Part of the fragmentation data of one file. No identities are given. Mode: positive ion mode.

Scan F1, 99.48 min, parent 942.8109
46.0657;999,
74.0966;47,
100.1112;40,
879.7422;70

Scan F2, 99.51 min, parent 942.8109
46.0656;999,
879.7434;72,
942.8004;237

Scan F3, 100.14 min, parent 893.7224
179.1424;71,
277.2151;205,
599.5030;287,
600.5021;22,
611.4670;25,
613.4822;412,
614.4870;55,
893.7207;999

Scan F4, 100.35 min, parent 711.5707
46.0658;14,
325.2128;10,
343.2226;107,
344.2255;7,
711.5680;999

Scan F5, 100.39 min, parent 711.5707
46.0656;18,
325.2126;19,
343.2230;119,
344.2279;6,
711.5693;999

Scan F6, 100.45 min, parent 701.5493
184.0713;8,
333.2010;112,
334.2051;10,
701.5469;999

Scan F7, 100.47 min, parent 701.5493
184.0719;5,
333.2018;121,
334.2027;6,
701.5475;999

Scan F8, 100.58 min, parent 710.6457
46.0658;999,
369.3492;107

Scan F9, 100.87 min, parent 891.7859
226.9506;50,
243.2101;118,
244.2127;79,
261.2201;726,
262.2235;303,
573.4846;224,
574.4897;457,
575.4977;77,
576.5042;83,
577.5170;149,
578.5207;272,
599.5016;193,
600.5046;493,
601.5108;50,
602.5178;56,
838.7362;127,
856.7448;999,
857.7488;102

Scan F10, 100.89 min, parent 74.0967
44.0504;240,
45.0570;49,
46.0657;999,
74.0966;190

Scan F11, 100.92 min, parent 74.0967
44.0500;371,
45.0582;184,
46.0657;999,
74.0968;320

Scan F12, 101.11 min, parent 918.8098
46.0658;999,
883.7621;56,
918.8081;163

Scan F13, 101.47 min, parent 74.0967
44.0502;318,
45.0578;68,
46.0660;999,
74.0965;180

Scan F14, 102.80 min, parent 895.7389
46.0655;49,
93.0692;46,
121.0999;62,
135.1165;132,
177.1271;45,
179.1422;423,
221.1515;43,
259.2059;57,
263.2375;66,
277.2146;999,
597.4884;99,
598.4877;110,
599.5021;702,
600.5029;98,
601.5169;817,
602.5219;88,
613.4818;887,
614.4873;95,
615.4980;721,
616.4973;123,
878.7299;47,
879.7395;178,
895.7332;769

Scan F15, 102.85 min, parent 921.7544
46.0655;14,
319.2187;5,
601.5122;6,
602.5273;6,
921.7499;999

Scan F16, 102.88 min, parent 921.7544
46.0652;8,
100.1114;8,
121.1010;6,
319.2225;8,
599.4994;6,
602.5240;7,
921.7487;999

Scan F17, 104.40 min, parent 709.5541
46.0657;99,
341.2081;214,
342.2108;13,
709.5518;999

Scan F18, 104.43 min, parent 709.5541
46.0659;128,
341.2071;212,
342.2069;13,
709.5512;999

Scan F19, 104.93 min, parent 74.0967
44.0502;349,
45.0572;53,
46.0656;999,
74.0964;109

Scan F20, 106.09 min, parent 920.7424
46.0659;13,
69.0709;6,
74.0968;14,
97.0653;5,
100.1107;7,
116.1419;9,
123.1171;6,
148.1122;6,
278.2156;5,
317.2023;7,
575.4980;5,
599.5001;16,
600.5060;7,
603.5255;9,
607.5591;10,
638.4820;5,
639.4902;10,
885.7723;19,
920.7364;999

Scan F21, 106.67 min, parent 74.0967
44.0502;319,
46.0658;999,
74.0965;217

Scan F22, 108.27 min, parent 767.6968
95.0856;61,
467.4079;539,
468.4114;913,
469.4142;101,
493.4225;392,
494.4267;831,
495.4368;220,
496.4418;325,
521.4539;426,
522.4572;999,
523.4655;102,
524.4719;97,
549.4855;365,
550.4892;862,
551.4935;61,
577.5174;107,
578.5204;383,
767.6933;209

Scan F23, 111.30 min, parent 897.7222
46.0657;999,
47.0688;97,
263.2356;67,
552.5005;59,
577.5142;182,
599.5006;551,
601.5175;783,
625.5190;40,
880.7459;74,
881.7578;215

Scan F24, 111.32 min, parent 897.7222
46.0659;999,
47.0687;47,
95.0850;45,
149.1303;43,
245.2235;41,
269.2230;40,
287.2339;67,
339.2907;50,
575.4959;54,
577.5182;266,
599.5025;487,
600.5104;51,
601.5162;942,
603.5306;54,
625.5164;68,
881.7547;252

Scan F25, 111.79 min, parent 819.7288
95.0850;42,
263.2351;66,
519.4387;326,
520.4432;703,
521.4548;639,
522.4581;999,
523.4610;66,
547.4724;280,
548.4746;543,
573.4844;230,
574.4894;541,
575.4940;50,
576.5046;59,
601.5179;157,
602.5205;599,
603.5245;68,
802.6943;136,
819.7238;442

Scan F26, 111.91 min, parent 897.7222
46.0661;601,
337.2699;40,
575.4976;43,
576.5073;67,
595.4698;51,
598.4879;47,
599.4998;597,
601.5162;999,
626.5212;43,
881.7542;296

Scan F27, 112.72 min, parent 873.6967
263.2343;31,
574.4895;17,
575.5019;267,
576.5056;13,
577.5174;270,
601.5168;314,
602.5209;23,
603.5272;13,
857.7575;19,
873.6930;999

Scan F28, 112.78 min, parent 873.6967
95.0860;13,
263.2348;23,
573.4816;15,
574.4897;23,
575.5016;273,
576.5057;15,
577.5185;261,
601.5184;292,
602.5228;23,
857.7585;25,
873.6943;999

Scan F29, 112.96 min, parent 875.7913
263.2357;78,
264.2386;46,
575.5019;400,
576.5052;959,
577.5166;479,
578.5203;906,
579.5219;62,
601.5163;445,
602.5212;999,
603.5260;62,
858.7584;111,
875.7859;688

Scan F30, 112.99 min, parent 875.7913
95.0855;41,
263.2365;76,
575.5020;427,
576.5050;904,
577.5159;512,
578.5210;913,
579.5244;77,
601.5172;385,
602.5217;999,
603.5255;80,
858.7595;99,
875.7881;656

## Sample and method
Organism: Homo sapiens
Instrument: 6545 Q-TOF LC/MS
Project: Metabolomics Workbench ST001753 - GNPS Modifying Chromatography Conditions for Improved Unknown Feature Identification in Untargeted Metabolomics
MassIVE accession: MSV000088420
